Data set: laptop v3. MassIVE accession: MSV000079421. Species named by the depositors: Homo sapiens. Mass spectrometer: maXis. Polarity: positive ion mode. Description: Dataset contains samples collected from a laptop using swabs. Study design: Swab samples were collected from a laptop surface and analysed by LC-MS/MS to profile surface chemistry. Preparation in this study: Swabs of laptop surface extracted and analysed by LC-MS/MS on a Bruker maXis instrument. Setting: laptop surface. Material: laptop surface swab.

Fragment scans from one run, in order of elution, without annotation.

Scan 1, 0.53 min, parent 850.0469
146.0247 = 14 | 226.9969 = 12 | 234.9665 = 14 | 235.9765 = 14 | 237.9418 = 12 | 286.0917 = 16 | 292.0899 = 12 | 299.9282 = 17 | 301.9255 = 14 | 310.0164 = 13 | 310.9940 = 12 | 339.9511 = 14 | 432.9451 = 14 | 434.9230 = 15 | 471.9659 = 16 | 492.8627 = 15 | 499.5606 = 15 | 501.9904 = 15 | 515.9111 = 14 | 528.1469 = 12 | 543.9589 = 20 | 584.9702 = 13 | 585.5283 = 12 | 675.9795 = 15 | 808.0072 = 100 | 808.9927 = 30 | 809.9958 = 19 | 828.6433 = 13

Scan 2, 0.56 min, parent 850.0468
111.9799 = 10 | 175.9836 = 12 | 178.8638 = 8 | 226.0212 = 9 | 227.9357 = 10 | 236.9827 = 8 | 245.9375 = 9 | 247.9394 = 8 | 258.9672 = 12 | 276.9696 = 9 | 287.9886 = 9 | 298.9991 = 9 | 312.0119 = 8 | 319.9306 = 13 | 429.9482 = 9 | 433.2285 = 8 | 437.9600 = 10 | 451.9521 = 9 | 460.9733 = 9 | 505.4494 = 9 | 543.9565 = 9 | 563.9713 = 13 | 583.9736 = 9 | 655.9631 = 13 | 675.9733 = 22 | 676.3563 = 8 | 807.9988 = 100 | 809.0038 = 16

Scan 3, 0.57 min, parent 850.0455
151.0072 = 10 | 183.9580 = 12 | 211.0973 = 9 | 239.0566 = 10 | 256.9738 = 11 | 267.0291 = 10 | 267.9951 = 11 | 298.1331 = 10 | 319.9334 = 15 | 319.9761 = 9 | 334.9999 = 10 | 356.9089 = 9 | 359.9585 = 10 | 431.9443 = 8 | 452.8542 = 9 | 459.9149 = 10 | 503.9393 = 10 | 543.9553 = 15 | 563.9692 = 15 | 655.9665 = 17 | 675.9835 = 15 | 693.9812 = 9 | 807.8239 = 9 | 808.0037 = 100 | 808.1179 = 14 | 809.0066 = 30 | 809.9978 = 10 | 825.9492 = 11

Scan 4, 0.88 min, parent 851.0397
205.0876 = 9 | 255.1155 = 9 | 265.0603 = 9 | 315.0508 = 9 | 332.9430 = 11 | 349.1263 = 10 | 359.0122 = 12 | 367.9749 = 10 | 383.1350 = 10 | 409.1074 = 9 | 460.5123 = 11 | 523.9462 = 9 | 562.1303 = 11 | 577.5438 = 13 | 579.7156 = 10 | 582.9280 = 10 | 583.9656 = 9 | 601.1013 = 9 | 655.9954 = 9 | 673.6026 = 10 | 751.1845 = 9 | 807.9946 = 100 | 808.9933 = 45 | 809.0851 = 9 | 810.0042 = 21 | 815.1773 = 10 | 819.0485 = 9 | 851.0330 = 13

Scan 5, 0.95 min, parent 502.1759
76.9216 = 66 | 121.0606 = 68 | 137.0603 = 100 | 150.0290 = 78 | 182.0427 = 83 | 189.0829 = 77 | 207.0546 = 69 | 213.0464 = 65 | 221.0383 = 72 | 226.1170 = 74 | 235.0916 = 75 | 255.0965 = 62 | 268.1580 = 72 | 297.1280 = 68 | 310.1566 = 71 | 317.0872 = 63 | 325.0884 = 66 | 340.0774 = 66 | 341.0858 = 97 | 342.0833 = 65 | 365.1272 = 82 | 368.9828 = 74 | 377.9795 = 88 | 378.9737 = 69 | 379.0125 = 77 | 389.0001 = 65 | 461.2126 = 72 | 489.0559 = 63

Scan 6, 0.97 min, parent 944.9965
325.0977 = 29 | 332.1635 = 30 | 332.8669 = 18 | 366.1767 = 23 | 383.1040 = 32 | 409.1397 = 23 | 458.1428 = 18 | 465.0043 = 25 | 479.0934 = 23 | 503.1319 = 24 | 505.0205 = 21 | 511.0042 = 19 | 641.0310 = 23 | 643.5762 = 24 | 656.0312 = 29 | 660.1328 = 20 | 679.5306 = 20 | 703.0005 = 19 | 718.1080 = 24 | 738.5660 = 23 | 738.9876 = 19 | 741.9747 = 25 | 752.5861 = 18 | 760.1938 = 30 | 793.6550 = 22 | 867.8402 = 19 | 910.1189 = 20 | 944.9988 = 100

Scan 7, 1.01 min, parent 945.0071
181.0486 = 19 | 209.0826 = 23 | 247.7872 = 22 | 266.0811 = 23 | 273.0387 = 18 | 285.1407 = 24 | 342.1904 = 18 | 349.1040 = 32 | 388.1219 = 18 | 389.0236 = 21 | 400.9427 = 20 | 481.1457 = 20 | 503.1221 = 21 | 503.1764 = 18 | 564.0557 = 22 | 622.0657 = 19 | 637.7523 = 20 | 649.6442 = 20 | 657.1522 = 19 | 676.9048 = 18 | 703.0215 = 18 | 728.9290 = 22 | 763.0585 = 19 | 766.0498 = 22 | 768.0767 = 27 | 816.4896 = 20 | 939.8566 = 19 | 945.0042 = 100

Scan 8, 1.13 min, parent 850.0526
95.0064 = 11 | 137.9873 = 9 | 143.1387 = 9 | 183.0933 = 12 | 209.9317 = 11 | 219.1060 = 13 | 236.9568 = 11 | 245.9334 = 18 | 250.9148 = 10 | 283.1294 = 11 | 287.9583 = 10 | 315.1037 = 9 | 340.9334 = 11 | 346.9633 = 16 | 411.9399 = 20 | 419.9907 = 11 | 441.9435 = 10 | 452.9425 = 10 | 515.0308 = 11 | 533.0667 = 10 | 543.9667 = 19 | 608.9276 = 10 | 675.9804 = 27 | 776.1996 = 10 | 778.7336 = 14 | 807.9927 = 100 | 809.0079 = 28 | 810.9925 = 9

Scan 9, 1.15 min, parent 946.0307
161.0262 = 6 | 226.1169 = 6 | 229.1533 = 6 | 281.1387 = 6 | 291.0984 = 6 | 313.1160 = 10 | 353.1433 = 7 | 363.2827 = 7 | 406.9704 = 8 | 410.6817 = 7 | 411.0162 = 6 | 415.9820 = 6 | 435.1430 = 6 | 505.1724 = 7 | 581.9874 = 7 | 584.9897 = 6 | 680.4951 = 6 | 695.2027 = 6 | 709.2095 = 6 | 724.4045 = 6 | 727.8448 = 6 | 754.6442 = 7 | 758.0569 = 6 | 801.5007 = 7 | 837.3389 = 6 | 861.1219 = 6 | 936.8717 = 6 | 943.9937 = 100

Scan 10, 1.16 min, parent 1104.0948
181.0824 = 30 | 182.8862 = 10 | 182.9588 = 11 | 183.0979 = 100 | 221.0176 = 11 | 254.0082 = 10 | 256.0152 = 10 | 283.1194 = 11 | 320.0937 = 9 | 457.1214 = 10 | 501.1439 = 13 | 552.7495 = 9 | 562.1068 = 9 | 595.6337 = 11 | 619.1725 = 9 | 663.5297 = 16 | 730.8846 = 11 | 802.0525 = 10 | 811.1682 = 12 | 859.5528 = 11 | 881.9866 = 10 | 888.0802 = 9 | 892.5898 = 12 | 943.9781 = 23 | 945.0197 = 10 | 945.0765 = 9 | 1041.9414 = 10 | 1081.9633 = 10

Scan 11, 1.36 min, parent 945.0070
183.1013 = 17 | 257.0917 = 16 | 266.8438 = 16 | 283.1059 = 15 | 311.0501 = 15 | 340.1662 = 21 | 369.1211 = 21 | 385.1148 = 19 | 406.9902 = 19 | 412.4565 = 21 | 442.9890 = 16 | 456.6743 = 15 | 501.1574 = 15 | 584.0325 = 19 | 598.0625 = 16 | 616.9721 = 16 | 623.0180 = 18 | 649.9429 = 16 | 670.5605 = 18 | 710.3905 = 15 | 720.0645 = 22 | 733.1440 = 15 | 747.1237 = 18 | 790.9675 = 19 | 852.8837 = 18 | 907.9357 = 17 | 925.8439 = 21 | 944.9951 = 100

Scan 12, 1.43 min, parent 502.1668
113.0176 = 46 | 125.0994 = 50 | 130.9748 = 54 | 132.8683 = 44 | 149.0610 = 44 | 183.0997 = 100 | 185.0232 = 45 | 196.0588 = 43 | 203.0875 = 48 | 217.9329 = 53 | 225.1263 = 44 | 233.0317 = 68 | 239.2503 = 46 | 241.1118 = 73 | 251.1100 = 42 | 254.0144 = 55 | 261.0318 = 55 | 278.0395 = 42 | 283.1159 = 43 | 291.0745 = 43 | 292.1000 = 54 | 305.0989 = 50 | 306.2324 = 43 | 309.0821 = 44 | 334.1050 = 43 | 336.2421 = 45 | 341.1095 = 48 | 345.1261 = 71

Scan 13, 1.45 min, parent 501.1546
66.8906 = 11 | 82.9768 = 12 | 137.0567 = 11 | 172.0625 = 10 | 181.0431 = 10 | 183.0953 = 15 | 242.0483 = 13 | 246.8925 = 9 | 259.0948 = 11 | 281.1118 = 11 | 282.2933 = 10 | 283.1091 = 9 | 283.1482 = 15 | 284.2211 = 11 | 285.1170 = 10 | 291.0846 = 10 | 299.1571 = 25 | 317.0812 = 15 | 319.1122 = 9 | 327.0760 = 11 | 332.0798 = 12 | 339.2718 = 11 | 348.0678 = 9 | 371.1094 = 10 | 424.1208 = 11 | 437.2899 = 10 | 499.2404 = 11 | 501.1603 = 100

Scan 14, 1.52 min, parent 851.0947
135.0410 = 8 | 215.0916 = 8 | 221.0825 = 7 | 223.1007 = 6 | 314.0948 = 8 | 339.2902 = 9 | 380.9542 = 8 | 383.9176 = 8 | 403.0401 = 7 | 419.0374 = 7 | 435.0389 = 7 | 445.1429 = 9 | 453.1208 = 8 | 471.9897 = 7 | 502.1639 = 10 | 583.1437 = 7 | 588.5828 = 9 | 663.2117 = 8 | 665.0822 = 7 | 675.9738 = 7 | 691.1027 = 7 | 739.6628 = 7 | 760.7525 = 7 | 765.9722 = 8 | 807.0439 = 7 | 807.9988 = 100 | 808.1227 = 13 | 809.0098 = 14

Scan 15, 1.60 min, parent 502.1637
68.9755 = 36 | 121.9329 = 37 | 137.0614 = 66 | 149.0221 = 50 | 166.9287 = 36 | 173.0369 = 40 | 184.1009 = 41 | 187.0021 = 37 | 203.0308 = 40 | 223.0918 = 61 | 225.1129 = 49 | 231.2712 = 39 | 232.9315 = 38 | 239.0823 = 47 | 243.1386 = 38 | 273.0746 = 40 | 275.0334 = 39 | 277.0356 = 40 | 283.1172 = 39 | 299.1812 = 42 | 301.1519 = 42 | 303.1206 = 37 | 311.2555 = 37 | 317.0844 = 42 | 321.0298 = 37 | 345.1221 = 100 | 355.1115 = 45 | 502.1688 = 93

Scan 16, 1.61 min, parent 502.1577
70.9884 = 45 | 104.0833 = 62 | 110.9510 = 45 | 125.1021 = 46 | 141.1328 = 49 | 147.0622 = 54 | 181.0512 = 67 | 181.0860 = 40 | 183.0948 = 44 | 185.0105 = 54 | 203.0216 = 43 | 225.0863 = 43 | 231.0898 = 46 | 234.9908 = 51 | 268.0862 = 73 | 275.0565 = 40 | 299.1438 = 48 | 307.0751 = 53 | 315.0753 = 42 | 323.1199 = 49 | 327.1166 = 44 | 331.0586 = 47 | 339.1034 = 44 | 339.1986 = 49 | 345.1291 = 100 | 368.1273 = 47 | 411.1611 = 41 | 502.1575 = 84

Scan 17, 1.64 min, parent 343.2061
111.0142 = 9 | 114.9667 = 9 | 118.9322 = 8 | 123.0468 = 9 | 141.0242 = 15 | 154.9524 = 9 | 161.0614 = 10 | 163.0766 = 19 | 165.0558 = 8 | 165.0862 = 15 | 181.0512 = 10 | 181.0846 = 10 | 183.0992 = 100 | 184.0975 = 11 | 184.1306 = 7 | 185.0141 = 10 | 188.9871 = 8 | 189.9917 = 10 | 193.0603 = 12 | 197.0262 = 11 | 199.0598 = 11 | 203.0365 = 8 | 205.0106 = 8 | 207.0658 = 9 | 220.9554 = 7 | 245.1334 = 12 | 263.9055 = 10 | 279.0417 = 10

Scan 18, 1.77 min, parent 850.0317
99.9976 = 10 | 154.9945 = 19 | 155.9864 = 15 | 175.0462 = 11 | 175.9897 = 13 | 229.9305 = 13 | 276.2088 = 12 | 339.9499 = 11 | 350.9566 = 10 | 361.0043 = 10 | 411.9398 = 12 | 438.8425 = 12 | 451.9527 = 15 | 460.0983 = 11 | 543.9990 = 10 | 544.9549 = 10 | 563.9679 = 17 | 620.1672 = 10 | 623.6883 = 14 | 675.9701 = 13 | 676.0303 = 11 | 806.1912 = 10 | 807.9982 = 100 | 808.1264 = 12 | 808.1969 = 10 | 809.0099 = 14 | 809.9756 = 10 | 810.0143 = 11

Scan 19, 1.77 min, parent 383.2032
47.9310 = 8 | 64.9323 = 8 | 86.0481 = 7 | 98.1271 = 7 | 139.9000 = 8 | 142.0249 = 9 | 159.1115 = 7 | 180.8292 = 9 | 183.1006 = 34 | 205.0505 = 8 | 205.0800 = 8 | 206.0798 = 8 | 211.0952 = 7 | 222.0731 = 11 | 223.0943 = 100 | 224.0956 = 17 | 225.1079 = 75 | 226.1108 = 18 | 227.1137 = 7 | 231.2108 = 8 | 234.0680 = 9 | 245.0774 = 7 | 251.0848 = 9 | 263.0663 = 9 | 276.0204 = 8 | 295.2011 = 8 | 367.1665 = 7 | 381.1702 = 9

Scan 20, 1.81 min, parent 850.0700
97.0368 = 6 | 183.0932 = 5 | 215.0260 = 6 | 249.0627 = 5 | 267.1200 = 5 | 404.9307 = 6 | 416.9029 = 6 | 470.7765 = 5 | 474.9798 = 5 | 515.4503 = 8 | 519.0005 = 5 | 520.9278 = 5 | 539.5414 = 6 | 556.0548 = 6 | 557.1526 = 6 | 561.5784 = 6 | 575.8242 = 5 | 578.9781 = 5 | 583.1437 = 5 | 607.1129 = 6 | 613.0119 = 7 | 622.9385 = 6 | 639.8981 = 5 | 675.2599 = 5 | 741.9090 = 5 | 791.9633 = 5 | 807.9974 = 100 | 808.9959 = 16

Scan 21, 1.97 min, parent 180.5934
45.9163 = 37 | 68.0865 = 42 | 93.0664 = 84 | 95.0277 = 54 | 97.0641 = 49 | 97.9677 = 51 | 105.0701 = 49 | 109.1113 = 37 | 110.0376 = 100 | 111.0119 = 49 | 117.0788 = 41 | 118.0361 = 53 | 122.0362 = 75 | 123.0510 = 37 | 123.0789 = 93 | 125.0590 = 82 | 134.0608 = 42 | 140.0483 = 47 | 152.9440 = 47 | 153.0596 = 39 | 155.0342 = 44 | 156.0436 = 44 | 162.0777 = 92 | 163.1250 = 48 | 164.0482 = 65 | 165.0889 = 66 | 168.9104 = 37 | 171.0806 = 41

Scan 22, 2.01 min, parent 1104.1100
156.1976 = 11 | 181.0814 = 10 | 183.0983 = 100 | 184.1015 = 17 | 185.1013 = 11 | 213.0201 = 17 | 245.0400 = 9 | 281.0485 = 11 | 292.8550 = 14 | 293.8871 = 14 | 295.1225 = 9 | 324.1014 = 15 | 359.2193 = 14 | 376.9824 = 12 | 383.0882 = 10 | 428.1974 = 11 | 501.1505 = 9 | 501.1863 = 18 | 511.9753 = 13 | 524.9297 = 11 | 534.1368 = 12 | 534.9828 = 11 | 566.9684 = 11 | 766.7925 = 9 | 819.9818 = 12 | 911.0123 = 10 | 993.5569 = 13 | 1012.3181 = 11

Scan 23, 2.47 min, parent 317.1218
93.0357 = 17 | 105.0330 = 24 | 110.0605 = 17 | 121.0605 = 19 | 124.9866 = 17 | 131.0500 = 17 | 133.0083 = 17 | 138.0690 = 17 | 149.1873 = 17 | 160.0888 = 19 | 162.0371 = 22 | 163.0397 = 30 | 167.0669 = 32 | 171.0988 = 21 | 178.0618 = 28 | 179.0599 = 19 | 182.0566 = 100 | 183.0956 = 17 | 186.0689 = 17 | 190.0850 = 18 | 191.0459 = 17 | 194.0575 = 38 | 197.0811 = 18 | 197.1112 = 22 | 204.0409 = 31 | 205.0458 = 26 | 208.0687 = 17 | 217.0473 = 17

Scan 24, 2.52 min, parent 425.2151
97.9499 = 3 | 125.1467 = 2 | 139.0368 = 3 | 141.0384 = 2 | 147.0484 = 2 | 150.0801 = 2 | 166.0757 = 2 | 184.0686 = 2 | 184.0934 = 3 | 208.0974 = 4 | 221.0767 = 2 | 223.0953 = 100 | 224.0642 = 2 | 224.0964 = 14 | 225.0747 = 6 | 225.1099 = 85 | 226.1132 = 15 | 227.0887 = 7 | 227.1276 = 5 | 228.0995 = 3 | 228.1286 = 3 | 243.0488 = 2 | 251.1187 = 3 | 275.0698 = 2 | 275.0929 = 2 | 279.1116 = 2 | 340.0746 = 2 | 383.0999 = 2

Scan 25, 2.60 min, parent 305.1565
94.0416 = 22 | 103.0578 = 10 | 119.0465 = 23 | 122.0370 = 79 | 123.0395 = 9 | 127.0551 = 10 | 133.0426 = 10 | 137.0596 = 100 | 138.0620 = 9 | 141.0682 = 23 | 148.0499 = 11 | 150.0411 = 11 | 152.0656 = 12 | 153.0672 = 20 | 155.0589 = 9 | 167.0495 = 16 | 167.0675 = 11 | 168.0560 = 10 | 170.0832 = 10 | 172.0593 = 11 | 176.0977 = 12 | 181.0643 = 18 | 182.0657 = 14 | 190.0905 = 9 | 190.9881 = 11 | 199.0706 = 10 | 256.1328 = 10 | 305.1563 = 62

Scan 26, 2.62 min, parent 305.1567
94.0406 = 39 | 117.0679 = 10 | 122.0367 = 63 | 123.0398 = 25 | 125.0577 = 11 | 127.0515 = 16 | 131.0563 = 10 | 134.0653 = 11 | 135.0850 = 11 | 137.0597 = 100 | 138.0631 = 23 | 147.0430 = 14 | 152.0641 = 10 | 153.0674 = 31 | 160.0636 = 10 | 166.0728 = 10 | 171.0779 = 11 | 174.1373 = 11 | 176.0662 = 10 | 181.0658 = 11 | 183.0804 = 11 | 185.0547 = 16 | 193.0659 = 11 | 194.0785 = 10 | 197.0615 = 16 | 211.9505 = 10 | 213.0911 = 15 | 305.1539 = 59

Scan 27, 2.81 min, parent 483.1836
109.0551 = 16 | 137.0591 = 31 | 147.0460 = 17 | 152.0475 = 18 | 153.1013 = 19 | 167.0828 = 29 | 187.0891 = 18 | 194.0827 = 16 | 201.0578 = 22 | 218.0650 = 17 | 219.0675 = 23 | 221.0795 = 17 | 234.0558 = 18 | 239.0795 = 19 | 241.1413 = 83 | 251.1239 = 33 | 252.1284 = 29 | 253.1308 = 19 | 265.1395 = 51 | 267.1187 = 43 | 268.1284 = 20 | 281.1369 = 39 | 283.1493 = 18 | 297.1260 = 16 | 299.1476 = 26 | 430.4965 = 22 | 481.2672 = 93 | 483.1849 = 100

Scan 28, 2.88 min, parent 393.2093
93.0356 = 5 | 107.0808 = 7 | 120.0800 = 5 | 137.0926 = 5 | 139.1013 = 5 | 149.1071 = 5 | 150.0254 = 5 | 151.0440 = 10 | 156.0633 = 5 | 160.9907 = 5 | 161.0629 = 5 | 165.0600 = 5 | 167.0699 = 6 | 174.0638 = 5 | 174.0979 = 5 | 184.0820 = 5 | 191.0100 = 5 | 193.0844 = 5 | 193.1293 = 5 | 197.1272 = 5 | 207.1015 = 9 | 209.0779 = 9 | 223.0828 = 5 | 289.1268 = 8 | 313.8198 = 5 | 340.0230 = 5 | 348.1494 = 5 | 393.2090 = 100

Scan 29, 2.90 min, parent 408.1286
52.9418 = 11 | 95.9448 = 11 | 106.0290 = 31 | 123.0421 = 10 | 124.0397 = 100 | 125.0459 = 22 | 130.8517 = 11 | 137.0590 = 14 | 145.0698 = 10 | 165.0531 = 10 | 183.0904 = 11 | 189.0280 = 11 | 197.0680 = 15 | 207.0572 = 10 | 209.0478 = 10 | 218.0238 = 10 | 221.0765 = 15 | 223.0950 = 18 | 224.0610 = 12 | 226.0718 = 14 | 227.0679 = 22 | 236.9855 = 12 | 265.1733 = 10 | 267.1311 = 11 | 268.0841 = 22 | 278.1614 = 15 | 350.2043 = 14 | 405.1704 = 16

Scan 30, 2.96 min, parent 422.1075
91.0534 = 9 | 94.0608 = 7 | 104.0143 = 7 | 105.9950 = 8 | 106.0289 = 24 | 124.0390 = 100 | 125.0444 = 7 | 132.0923 = 8 | 137.0226 = 57 | 137.0609 = 28 | 137.0986 = 7 | 138.0237 = 7 | 138.0567 = 12 | 147.0470 = 11 | 152.0379 = 10 | 161.0614 = 8 | 172.0572 = 7 | 190.0574 = 8 | 193.0892 = 7 | 197.0485 = 7 | 225.0952 = 6 | 237.1091 = 10 | 250.0648 = 19 | 268.0823 = 27 | 272.1486 = 9 | 285.1068 = 7 | 353.1728 = 7 | 404.0895 = 12

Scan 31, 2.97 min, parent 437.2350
51.9868 = 8 | 109.0281 = 7 | 119.0449 = 7 | 123.0421 = 12 | 126.1430 = 9 | 133.0508 = 10 | 140.0448 = 13 | 152.1113 = 7 | 153.0595 = 13 | 174.0599 = 8 | 184.0874 = 7 | 193.0492 = 7 | 195.0965 = 8 | 223.0412 = 7 | 223.0709 = 7 | 225.1090 = 14 | 237.0712 = 8 | 237.1061 = 12 | 243.0722 = 12 | 249.1115 = 10 | 251.1253 = 14 | 255.1613 = 9 | 265.1021 = 10 | 270.1282 = 7 | 359.8752 = 8 | 390.2046 = 9 | 435.2265 = 12 | 437.2361 = 100

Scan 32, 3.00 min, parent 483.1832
137.0585 = 37 | 155.1109 = 8 | 163.0690 = 7 | 165.0671 = 9 | 181.0498 = 7 | 221.0567 = 10 | 223.0696 = 7 | 225.1096 = 23 | 226.1091 = 7 | 239.1258 = 13 | 245.0384 = 8 | 253.1386 = 9 | 263.0921 = 6 | 265.0843 = 22 | 265.1422 = 10 | 267.1271 = 7 | 267.1525 = 10 | 271.0913 = 10 | 279.1201 = 6 | 281.1365 = 13 | 283.1517 = 21 | 285.1204 = 6 | 297.1669 = 10 | 315.1290 = 7 | 468.2660 = 6 | 481.2604 = 100 | 481.3548 = 6 | 483.1836 = 57

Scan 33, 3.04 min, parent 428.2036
104.1054 = 18 | 107.0504 = 13 | 107.0839 = 11 | 124.9969 = 30 | 131.0864 = 11 | 145.0683 = 12 | 154.0822 = 15 | 158.0763 = 18 | 160.0545 = 13 | 161.0980 = 12 | 166.0633 = 19 | 171.0804 = 9 | 173.0637 = 12 | 173.0955 = 12 | 175.0778 = 14 | 177.0915 = 13 | 184.0742 = 100 | 185.0772 = 16 | 189.0904 = 9 | 206.0911 = 11 | 207.1002 = 9 | 219.1017 = 22 | 233.1169 = 35 | 245.1392 = 10 | 251.1260 = 12 | 267.1548 = 17 | 268.1541 = 10 | 333.1279 = 12

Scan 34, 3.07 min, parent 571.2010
131.0855 = 9 | 153.0548 = 9 | 167.0689 = 18 | 176.0423 = 9 | 181.0489 = 100 | 182.0538 = 15 | 189.0926 = 17 | 213.1165 = 10 | 219.1009 = 37 | 234.0862 = 11 | 251.1244 = 8 | 253.1403 = 8 | 265.1422 = 12 | 267.1552 = 14 | 281.1386 = 10 | 283.1517 = 10 | 309.1271 = 13 | 311.1451 = 12 | 323.1435 = 13 | 324.1536 = 12 | 325.0979 = 8 | 325.1608 = 36 | 327.1464 = 11 | 327.1757 = 11 | 337.1243 = 8 | 337.1768 = 8 | 341.1672 = 8 | 569.3134 = 78

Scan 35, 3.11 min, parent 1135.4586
187.0749 = 2 | 219.1018 = 27 | 220.1057 = 4 | 233.1150 = 2 | 237.1127 = 4 | 249.1124 = 100 | 250.1152 = 11 | 251.1248 = 4 | 267.1230 = 13 | 268.1248 = 2

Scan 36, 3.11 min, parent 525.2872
137.0586 = 9 | 153.0569 = 10 | 155.0703 = 6 | 157.0625 = 6 | 159.0800 = 6 | 163.0694 = 7 | 167.0681 = 10 | 174.0651 = 7 | 181.0494 = 23 | 185.0801 = 6 | 189.0923 = 13 | 193.0796 = 6 | 197.0792 = 6 | 201.0925 = 10 | 201.1247 = 9 | 219.1019 = 40 | 220.1062 = 12 | 221.1087 = 7 | 267.1565 = 23 | 281.1338 = 26 | 282.1367 = 8 | 283.1478 = 19 | 284.1534 = 6 | 295.1477 = 7 | 307.1252 = 6 | 323.1438 = 11 | 351.1776 = 7 | 525.2883 = 100

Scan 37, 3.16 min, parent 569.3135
163.1147 = 3 | 167.0675 = 3 | 181.0486 = 8 | 189.0915 = 3 | 205.0421 = 4 | 207.0733 = 3 | 211.0734 = 3 | 219.1002 = 8 | 249.1126 = 16 | 249.1429 = 4 | 251.1271 = 4 | 265.1401 = 5 | 267.0919 = 3 | 267.1543 = 7 | 281.1324 = 3 | 282.1442 = 3 | 283.1544 = 6 | 298.1724 = 3 | 307.1229 = 4 | 309.1603 = 4 | 311.1415 = 6 | 311.1797 = 3 | 323.1453 = 13 | 324.1575 = 3 | 325.1652 = 3 | 325.1980 = 5 | 567.2707 = 3 | 569.3119 = 100

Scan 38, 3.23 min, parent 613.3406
128.0712 = 10 | 165.0570 = 14 | 181.0498 = 65 | 233.0841 = 13 | 236.1384 = 11 | 249.1086 = 11 | 251.0927 = 9 | 267.1566 = 32 | 268.1657 = 14 | 281.1349 = 10 | 295.0859 = 11 | 309.1295 = 9 | 311.1479 = 12 | 315.1141 = 9 | 325.1967 = 12 | 337.1583 = 11 | 338.1665 = 10 | 341.1886 = 12 | 351.1442 = 13 | 351.1808 = 16 | 351.2084 = 15 | 353.1877 = 25 | 367.1775 = 16 | 367.2075 = 18 | 368.1724 = 16 | 369.1887 = 24 | 369.2222 = 27 | 613.3390 = 100

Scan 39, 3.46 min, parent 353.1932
105.0707 = 8 | 109.0635 = 8 | 118.0425 = 8 | 123.0797 = 13 | 124.0801 = 9 | 125.0644 = 8 | 130.0752 = 8 | 133.1000 = 10 | 145.0993 = 13 | 150.0625 = 9 | 150.0929 = 8 | 161.0629 = 15 | 163.0822 = 11 | 168.1179 = 9 | 179.0826 = 8 | 183.1029 = 8 | 190.1426 = 10 | 191.0788 = 11 | 193.0853 = 9 | 205.0791 = 8 | 237.1266 = 14 | 239.0597 = 8 | 279.1448 = 10 | 305.1483 = 13 | 333.1692 = 15 | 335.1867 = 12 | 351.1781 = 100 | 353.1931 = 71

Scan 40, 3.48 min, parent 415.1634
107.0475 = 22 | 123.0439 = 14 | 124.0532 = 15 | 127.0784 = 12 | 132.0764 = 15 | 145.0648 = 37 | 145.1055 = 12 | 149.0650 = 19 | 151.8367 = 13 | 153.0258 = 19 | 156.0916 = 13 | 163.1107 = 23 | 165.1236 = 16 | 167.0694 = 100 | 168.0706 = 17 | 173.0591 = 29 | 179.0856 = 17 | 179.1483 = 14 | 191.0358 = 18 | 191.1420 = 16 | 209.0490 = 35 | 217.0853 = 12 | 225.1123 = 15 | 225.1483 = 28 | 227.0601 = 43 | 227.0942 = 17 | 245.0686 = 12 | 263.0909 = 12

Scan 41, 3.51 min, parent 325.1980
105.0696 = 6 | 129.0715 = 8 | 133.1022 = 6 | 142.0714 = 5 | 146.1088 = 4 | 147.0843 = 5 | 163.0756 = 5 | 167.0655 = 4 | 168.9827 = 4 | 175.1122 = 4 | 177.0967 = 4 | 183.1631 = 4 | 189.0708 = 5 | 199.0591 = 5 | 200.1537 = 4 | 206.1254 = 6 | 213.0897 = 4 | 221.1191 = 5 | 237.0560 = 4 | 237.0866 = 5 | 242.0854 = 4 | 249.0223 = 4 | 261.0414 = 4 | 306.1662 = 5 | 306.2030 = 7 | 323.1422 = 7 | 323.1808 = 14 | 325.1967 = 100

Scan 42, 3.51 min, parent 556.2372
106.0302 = 17 | 123.0429 = 23 | 124.0378 = 52 | 125.0429 = 16 | 137.0598 = 15 | 145.0659 = 14 | 145.0986 = 17 | 149.0601 = 15 | 161.0574 = 13 | 163.1163 = 17 | 165.0508 = 16 | 175.1077 = 15 | 181.0513 = 19 | 191.1062 = 13 | 201.0945 = 15 | 209.1011 = 16 | 217.1184 = 13 | 227.0627 = 13 | 248.0814 = 15 | 268.0812 = 100 | 269.0824 = 26 | 283.1536 = 19 | 307.1516 = 13 | 323.1859 = 16 | 331.1180 = 23 | 365.1928 = 20 | 367.1672 = 22 | 553.3134 = 32

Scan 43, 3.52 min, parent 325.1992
65.0108 = 7 | 109.0649 = 12 | 114.9880 = 7 | 119.9079 = 9 | 131.0839 = 8 | 134.0975 = 7 | 134.9948 = 7 | 145.0995 = 8 | 146.0391 = 8 | 147.0815 = 11 | 156.0920 = 7 | 159.0796 = 12 | 160.0837 = 8 | 161.0614 = 9 | 172.0851 = 14 | 179.1305 = 11 | 181.0515 = 11 | 181.0717 = 8 | 195.0755 = 11 | 217.8918 = 8 | 225.0744 = 8 | 267.1461 = 8 | 281.1885 = 7 | 306.2079 = 11 | 319.3716 = 8 | 323.1784 = 21 | 323.2057 = 9 | 325.1967 = 100

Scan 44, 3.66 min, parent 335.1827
109.0718 = 7 | 110.9721 = 7 | 121.0649 = 7 | 123.0795 = 7 | 131.0884 = 7 | 135.0365 = 7 | 135.0804 = 7 | 145.1003 = 7 | 153.0670 = 11 | 155.0852 = 11 | 155.1144 = 12 | 163.0742 = 7 | 168.0947 = 7 | 175.0781 = 11 | 187.0321 = 8 | 206.0742 = 13 | 206.9344 = 7 | 211.0714 = 7 | 217.1587 = 8 | 221.0789 = 11 | 225.1013 = 7 | 255.0838 = 7 | 266.0941 = 7 | 277.1023 = 8 | 299.1745 = 7 | 317.1013 = 7 | 333.2108 = 7 | 335.1821 = 100

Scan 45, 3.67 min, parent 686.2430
117.0714 = 38 | 121.0686 = 33 | 122.0364 = 35 | 123.0438 = 35 | 124.0398 = 42 | 151.0369 = 33 | 167.0695 = 100 | 173.0588 = 53 | 173.0936 = 32 | 179.1085 = 36 | 181.0525 = 46 | 191.0708 = 32 | 193.1240 = 43 | 205.0853 = 94 | 211.1060 = 33 | 219.1354 = 36 | 223.1314 = 35 | 233.0760 = 50 | 235.0959 = 51 | 267.1207 = 44 | 268.0791 = 75 | 269.0730 = 32 | 273.1471 = 33 | 322.1748 = 32 | 335.1771 = 36 | 351.1715 = 34 | 383.1956 = 33 | 407.1996 = 36

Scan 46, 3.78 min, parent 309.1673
93.0741 = 15 | 94.9677 = 15 | 107.0470 = 25 | 119.0868 = 17 | 121.0650 = 17 | 123.0820 = 16 | 128.0645 = 15 | 130.9863 = 19 | 132.0930 = 15 | 134.9834 = 16 | 138.0551 = 18 | 151.1173 = 15 | 159.0765 = 15 | 161.0951 = 18 | 161.1323 = 15 | 163.1168 = 15 | 164.0712 = 20 | 165.0890 = 17 | 167.1216 = 18 | 168.0922 = 18 | 182.9723 = 24 | 183.1047 = 17 | 185.1360 = 16 | 195.0829 = 17 | 209.1200 = 15 | 254.2051 = 15 | 307.1381 = 20 | 309.1667 = 100

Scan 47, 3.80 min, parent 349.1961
63.0504 = 13 | 96.0892 = 13 | 109.0303 = 13 | 116.1018 = 14 | 119.0848 = 16 | 123.0797 = 19 | 133.0634 = 12 | 143.0840 = 13 | 154.1515 = 14 | 157.0788 = 12 | 159.0814 = 12 | 161.0929 = 12 | 165.0891 = 22 | 167.0676 = 24 | 181.0460 = 17 | 185.1468 = 15 | 195.1217 = 12 | 201.0918 = 12 | 217.1246 = 17 | 223.1425 = 12 | 249.1508 = 24 | 251.0882 = 19 | 291.1664 = 16 | 293.1743 = 17 | 334.1671 = 13 | 347.1452 = 24 | 347.1862 = 18 | 349.1985 = 100

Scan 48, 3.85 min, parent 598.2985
107.0488 = 6 | 109.1030 = 6 | 123.0408 = 6 | 125.0009 = 19 | 135.1204 = 8 | 147.0808 = 5 | 163.1138 = 6 | 167.0713 = 6 | 171.0989 = 5 | 184.0729 = 100 | 185.0565 = 5 | 185.0785 = 7 | 186.0725 = 8 | 205.0877 = 6 | 237.1225 = 5 | 249.1547 = 7 | 253.1169 = 5 | 281.1580 = 6 | 325.1051 = 5 | 325.1552 = 7 | 327.0656 = 7 | 455.1936 = 5 | 481.2751 = 5 | 577.3285 = 6 | 579.3494 = 9 | 595.3416 = 21 | 596.3423 = 15 | 598.2986 = 12

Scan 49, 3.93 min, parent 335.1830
65.9877 = 5 | 86.9042 = 5 | 118.0597 = 5 | 121.1020 = 5 | 122.0624 = 6 | 130.0728 = 5 | 131.0830 = 5 | 150.0994 = 5 | 157.0636 = 5 | 158.0670 = 5 | 159.0687 = 6 | 175.0911 = 6 | 177.0411 = 5 | 181.8815 = 5 | 190.0876 = 6 | 204.0464 = 5 | 204.0975 = 6 | 205.0881 = 5 | 208.0341 = 5 | 222.1511 = 5 | 226.1585 = 5 | 233.2562 = 5 | 242.0420 = 5 | 260.1619 = 6 | 289.1808 = 5 | 310.7308 = 5 | 333.1700 = 5 | 335.1830 = 100

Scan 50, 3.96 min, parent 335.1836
103.0532 = 6 | 105.0702 = 7 | 107.0768 = 6 | 117.0785 = 5 | 122.0370 = 5 | 142.0818 = 5 | 145.1034 = 8 | 153.0891 = 6 | 157.1027 = 9 | 168.0894 = 5 | 177.0518 = 5 | 179.0712 = 6 | 181.1101 = 5 | 185.0763 = 5 | 196.9425 = 5 | 198.0352 = 5 | 208.1260 = 6 | 210.0555 = 6 | 210.1333 = 5 | 230.1476 = 5 | 237.1064 = 5 | 240.0846 = 6 | 242.2959 = 5 | 283.1628 = 5 | 295.1190 = 6 | 310.7731 = 5 | 333.1694 = 8 | 335.1814 = 100

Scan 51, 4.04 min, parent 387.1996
97.0623 = 67 | 110.0356 = 58 | 119.0449 = 64 | 119.0821 = 50 | 125.0598 = 100 | 131.0497 = 68 | 137.0575 = 67 | 139.0685 = 50 | 148.0574 = 49 | 151.0365 = 56 | 155.0835 = 65 | 159.0411 = 62 | 163.0759 = 46 | 163.1068 = 47 | 165.0915 = 56 | 179.0774 = 51 | 195.0864 = 45 | 198.8251 = 45 | 205.0684 = 70 | 207.0972 = 49 | 210.0657 = 57 | 220.0811 = 50 | 224.0827 = 53 | 233.0650 = 51 | 252.0738 = 72 | 269.0801 = 47 | 270.1446 = 44 | 295.0881 = 81
